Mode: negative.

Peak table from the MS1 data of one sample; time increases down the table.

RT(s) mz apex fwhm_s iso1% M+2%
1043 1242.918 1.6e1 4 - -
1044 1143.882 5.0e1 4 - -
1044 585.394 4.6e1 4 - -
1044 1209.888 4.1e1 6 - -
1044 1338.004 3.3e1 5 118 -
1044 705.489 3.2e1 8 - -
1044 1254.929 3.1e1 17 - -
1044 774.601 3.1e1 11 - -
1044 627.449 3.1e1 6 - -
1044 1099.847 2.8e1 5 - -
1044 1283.944 2.4e1 4 - -
1044 1224.879 2.3e1 6 - -
1044 1093.843 6.0e1 13 - -
1044 1142.860 5.0e1 4 - -
1044 1157.863 4.5e1 4 - -
1044 700.512 4.5e1 12 - -
1045 585.406 6.1e1 5 27 -
1045 467.351 5.9e1 5 - -
1045 913.692 3.7e1 9 - -
1045 1297.938 3.6e1 9 - -
1045 574.441 3.2e1 5 - -
1045 1171.860 2.9e1 5 - -
1045 1127.876 5.3e1 3 - -
1045 1077.802 4.5e1 4 - -
1045 1163.875 4.4e1 10 - -
1045 1253.911 3.6e1 11 - -
1045 1177.868 3.0e1 4 - -
1045 1190.874 3.0e1 7 - -
1046 1089.850 6.4e1 4 - -
1046 1151.872 6.0e1 9 47 -
1046 1130.822 4.1e1 5 - -
1046 1144.870 4.1e1 4 - -
1046 1014.817 3.0e1 8 - -
1046 873.673 3.0e1 5 - -
1046 1057.792 2.4e1 7 - -
1046 1239.914 5.5e1 8 - -
1046 1132.870 4.5e1 4 - -
1046 1055.787 2.7e1 7 - -
1046 833.644 2.4e1 5 - -
1047 101.936 6.0e1 72 - -
1047 1195.887 5.4e1 12 - -
1047 1162.886 5.5e1 10 - -
1047 1000.824 5.4e1 9 - -
1047 199.855 4.3e1 3 - -
1047 1176.898 3.8e1 8 - -
1047 1125.833 3.0e1 5 - -
1047 1124.858 2.9e1 6 - -
1047 1025.808 2.4e1 5 - -
1047 1298.952 2.4e1 6 - -
1047 1265.867 2.2e1 5 - -
1047 848.655 1.8e1 6 - -
1048 642.502 4.1e1 4 - -
1048 920.707 3.2e1 10 - -
1048 1210.885 3.0e1 4 - -
1048 986.810 4.4e1 3 - -
1048 1027.815 2.4e1 3 - -
1048 1233.815 2.0e1 6 - -
1049 1131.843 4.9e1 5 - -
1049 1240.920 3.9e1 3 - -
1049 1155.862 3.5e1 7 - -
1049 1059.782 3.2e1 4 - -
1049 136.896 3.0e1 9 - -
1049 1214.877 1.4e1 3 - -
1049 467.342 6.0e1 5 - -
1049 846.629 4.6e1 8 - -
1049 199.857 4.6e1 40 - -
1049 711.514 4.1e1 8 - -
1049 861.586 2.2e1 3 - -
1050 1064.794 5.6e1 3 - -
1050 1142.855 5.6e1 6 - -
1050 919.710 5.3e1 16 - -
1050 1127.852 5.2e1 6 - -
1050 820.542 3.8e1 3 - -
1050 1001.797 2.8e1 6 - -
1050 167.882 1.3e1 3 - -
1050 985.809 5.8e1 9 - -
1050 1011.795 5.6e1 4 - -
1050 1118.862 5.4e1 5 - -
1050 917.675 4.3e1 4 - -
1050 1048.801 3.9e1 5 - -
1050 1181.885 3.7e1 4 - -
1050 1165.837 3.0e1 3 - -
1050 760.612 3.0e1 9 - -
1050 1268.919 2.9e1 10 - -
1050 1340.011 2.7e1 4 - -
1050 713.177 2.3e1 3 - -
1051 1150.880 5.4e1 13 - -
1051 480.341 4.1e1 4 - -
1051 1001.833 3.8e1 4 - -
1051 1176.879 2.8e1 3 - -
1051 984.796 2.7e1 6 - -
1051 1187.861 2.3e1 5 - -
1051 1178.867 2.2e1 8 - -
1051 929.706 4.8e1 5 - -
1051 846.615 4.5e1 5 - -
1051 1196.888 4.5e1 7 - -
1051 1156.865 3.3e1 3 - -
1051 945.731 2.2e1 6 - -
1052 1012.802 4.5e1 4 - -
1052 993.792 3.9e1 8 - -
